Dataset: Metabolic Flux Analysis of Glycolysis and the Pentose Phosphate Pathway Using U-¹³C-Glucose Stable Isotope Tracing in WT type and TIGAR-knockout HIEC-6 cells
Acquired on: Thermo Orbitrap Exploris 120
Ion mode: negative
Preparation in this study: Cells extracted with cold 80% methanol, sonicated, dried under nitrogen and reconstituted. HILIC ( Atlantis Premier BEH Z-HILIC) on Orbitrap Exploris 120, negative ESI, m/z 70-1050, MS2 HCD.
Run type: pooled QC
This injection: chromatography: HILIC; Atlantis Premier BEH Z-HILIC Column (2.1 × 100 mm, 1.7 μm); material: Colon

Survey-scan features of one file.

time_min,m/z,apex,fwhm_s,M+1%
1.82,112.999,4.4e4,6,-
1.82,126.031,3.5e4,6,-
1.82,150.018,1.9e4,5,-
1.82,78.919,4.9e4,6,-
1.83,128.035,9.1e4,5,-
1.83,143.108,6.4e4,6,-
1.84,129.056,1.0e5,9,-
1.84,83.025,7.2e4,4,-
1.84,136.007,3.5e4,3,-
1.85,112.015,6.6e4,5,-
1.85,144.103,5.8e4,5,8
1.85,138.056,2.9e4,2,13
1.86,120.035,2.1e4,3,-
1.86,89.024,1.4e5,5,-
1.86,86.000,4.6e4,3,-
1.87,138.056,3.5e4,2,11
1.88,85.029,3.6e4,15,-
1.89,126.905,3.9e4,8,-
1.90,84.991,1.1e5,10,-
1.90,119.017,7.7e4,11,-
1.90,116.072,6.2e4,8,-
1.90,90.010,3.0e4,2,-
1.90,118.933,2.3e4,3,-
1.90,73.029,1.9e5,5,-
1.90,78.919,4.6e4,14,-
1.90,74.025,3.8e4,5,-
1.90,87.045,2.5e4,5,-
1.90,158.082,2.3e4,5,-
1.91,121.016,1.1e5,1,-
1.91,112.015,6.1e4,5,-
1.92,98.949,6.8e4,3,-
1.93,109.016,6.9e4,10,-
1.94,121.016,1.1e5,12,-
1.94,116.072,6.2e4,18,-
1.94,90.010,2.8e4,9,-
1.95,98.949,6.1e4,3,-
1.96,88.040,6.8e4,13,-
1.96,92.025,3.1e4,6,-
1.96,78.959,2.1e4,9,-
1.97,111.020,8.2e4,10,-
1.97,87.009,2.2e4,4,-
1.97,75.009,2.1e4,4,-
1.98,101.061,1.6e5,2,-
1.98,122.035,1.9e4,3,-
2.00,98.949,6.4e4,3,-
2.00,86.000,4.6e4,12,-
2.01,101.061,1.5e5,3,-
2.01,112.922,6.5e4,32,-
2.01,112.015,5.4e4,4,-
2.01,75.009,3.1e4,2,-
2.01,92.013,2.8e4,3,-
2.02,74.025,3.9e4,6,-
2.02,112.999,3.8e4,3,-
2.04,134.865,2.1e4,38,-
2.04,114.921,2.0e4,50,-
2.04,88.040,6.4e4,3,-
2.04,108.032,3.9e4,5,-
2.04,92.025,3.3e4,4,-
2.07,146.863,2.4e4,14,-
2.08,88.040,6.6e4,2,-
2.08,71.014,3.0e4,10,-
2.08,122.035,2.1e4,4,-
2.09,144.866,3.7e4,15,-
2.09,121.051,3.6e4,2,4
2.09,101.024,3.2e4,4,-
2.09,149.987,2.2e4,4,-
2.09,121.016,1.0e5,2,-
2.10,73.029,1.8e5,2,-
2.10,137.036,7.8e4,4,6
2.10,93.046,3.0e4,3,-
2.11,83.025,7.3e4,10,-
2.11,109.016,6.6e4,7,-
2.12,101.061,1.4e5,2,-
2.12,112.986,1.3e5,37,-
2.12,128.035,1.1e5,14,-
2.12,84.045,2.6e4,9,-
2.13,99.926,1.4e5,3,-
2.13,144.067,1.2e5,3,7
2.13,101.934,3.7e4,1,-
2.13,159.939,2.7e4,20,-
2.14,135.043,1.3e5,2,-
2.14,98.025,9.4e4,18,7
2.14,142.925,7.0e4,23,-
2.14,157.062,3.7e4,4,-
2.14,158.046,3.2e4,5,-
2.14,90.010,3.0e4,4,-
2.14,130.051,1.4e5,4,5
2.14,112.999,5.3e4,5,-
2.15,99.926,1.9e5,2,-
2.15,96.020,1.6e5,30,-
2.15,101.934,1.4e5,3,5
2.15,84.991,1.4e5,4,-
2.15,132.923,9.9e4,3,-
2.15,109.016,8.5e4,2,-
2.15,123.902,6.4e4,28,-
2.15,113.926,6.2e4,3,-
2.15,137.892,6.2e4,6,7
2.15,98.939,6.1e4,3,-
2.15,131.071,5.6e4,7,-
2.15,94.981,5.2e4,5,-
2.15,78.919,4.7e4,5,-
2.15,102.932,3.5e4,3,-
2.15,84.045,3.2e4,4,-
2.15,72.009,3.1e4,5,-
2.16,104.013,9.8e4,14,-
2.16,112.015,7.8e4,7,-
2.16,141.924,7.3e4,35,-
2.16,97.029,6.5e4,3,-
2.16,108.032,5.4e4,3,6
2.16,98.949,5.3e4,3,-
2.16,126.031,4.6e4,19,6
2.16,86.025,4.3e4,4,-
2.16,122.035,2.6e4,8,-
2.17,135.042,1.8e5,6,-
2.17,80.002,1.5e5,6,-
2.17,92.025,3.9e4,5,7
2.17,89.024,1.9e5,23,-
2.17,103.040,1.9e5,10,4
2.17,71.050,1.6e5,3,6
2.17,114.949,8.4e4,3,-
2.17,88.040,7.1e4,5,7
2.17,112.999,4.9e4,4,-
2.17,122.976,4.4e4,5,-
2.18,73.029,2.0e5,6,-
2.18,134.047,1.5e5,21,-
2.18,74.025,4.3e4,9,-
2.18,85.029,4.2e4,3,-
2.19,97.030,5.1e4,2,-
2.20,114.949,8.8e4,12,-
2.21,144.866,2.4e4,5,-
2.23,143.916,4.4e4,5,-
2.24,86.000,4.1e4,2,-
2.26,109.016,2.1e5,2,-
2.26,114.934,1.8e5,2,-
2.26,98.025,7.3e4,3,-
2.26,119.017,1.4e5,18,-
2.26,92.025,9.0e4,3,-
2.26,110.036,2.9e4,7,-
2.26,127.015,2.6e4,24,-
2.27,119.024,2.0e5,7,-
2.27,99.926,1.6e5,7,-
2.27,84.082,8.6e4,4,-
2.27,112.923,6.9e4,11,-
2.27,103.017,6.5e4,4,-
2.27,134.035,6.5e4,5,-
2.27,134.024,6.4e4,5,-
2.27,86.000,6.0e4,9,-
2.27,156.084,5.7e4,4,-
2.27,111.031,4.2e4,6,-
2.27,121.944,4.1e4,4,-
2.27,136.015,3.5e4,7,-
2.27,159.042,3.3e4,7,-
2.27,113.061,3.2e4,4,-
2.27,158.035,2.8e4,6,-
2.27,82.017,2.8e4,6,-
2.27,148.039,2.2e4,5,-
2.27,82.066,2.1e4,3,-
2.27,94.041,2.0e4,3,-
2.27,97.039,2.0e4,4,-
2.27,137.986,1.9e4,6,-
2.28,92.013,1.5e5,6,10
2.28,82.028,1.0e5,5,-
2.28,149.034,8.0e4,5,-
2.28,74.025,7.2e4,8,-
2.28,129.020,7.2e4,4,-
2.28,143.108,7.1e4,64,-
2.28,107.013,6.4e4,5,-
2.28,122.023,6.3e4,6,-
2.28,157.039,5.8e4,5,-
2.28,113.926,5.6e4,3,-
2.28,132.924,5.3e4,3,-
2.28,133.039,4.8e4,6,-
2.28,129.782,4.2e4,2,-
2.28,102.932,3.2e4,3,-
2.28,149.023,2.4e4,4,-
2.28,91.018,2.4e4,3,-
2.28,145.035,2.2e4,4,-
2.28,98.012,2.2e4,4,-
2.28,84.020,2.1e4,4,-
2.29,109.016,2.4e5,2,-
2.29,136.026,1.9e5,6,-
2.29,134.011,1.6e5,5,-
2.29,79.018,1.4e5,5,-
2.29,112.999,1.3e5,7,-
2.29,123.019,1.3e5,6,-
2.29,107.024,1.1e5,6,-
2.29,106.028,1.0e5,5,-
2.29,90.010,9.7e4,7,-
2.29,92.025,8.5e4,6,-
2.29,101.934,8.4e4,4,-
2.29,78.919,7.6e4,12,-
2.29,119.037,7.0e4,5,-
2.29,138.988,6.7e4,11,-
2.29,85.029,6.3e4,10,-
2.29,80.917,6.3e4,15,-
2.29,98.939,4.4e4,3,-
2.29,94.005,4.2e4,5,-
2.29,83.012,4.2e4,3,-
2.29,75.009,4.1e4,24,-
2.29,143.036,3.9e4,5,-
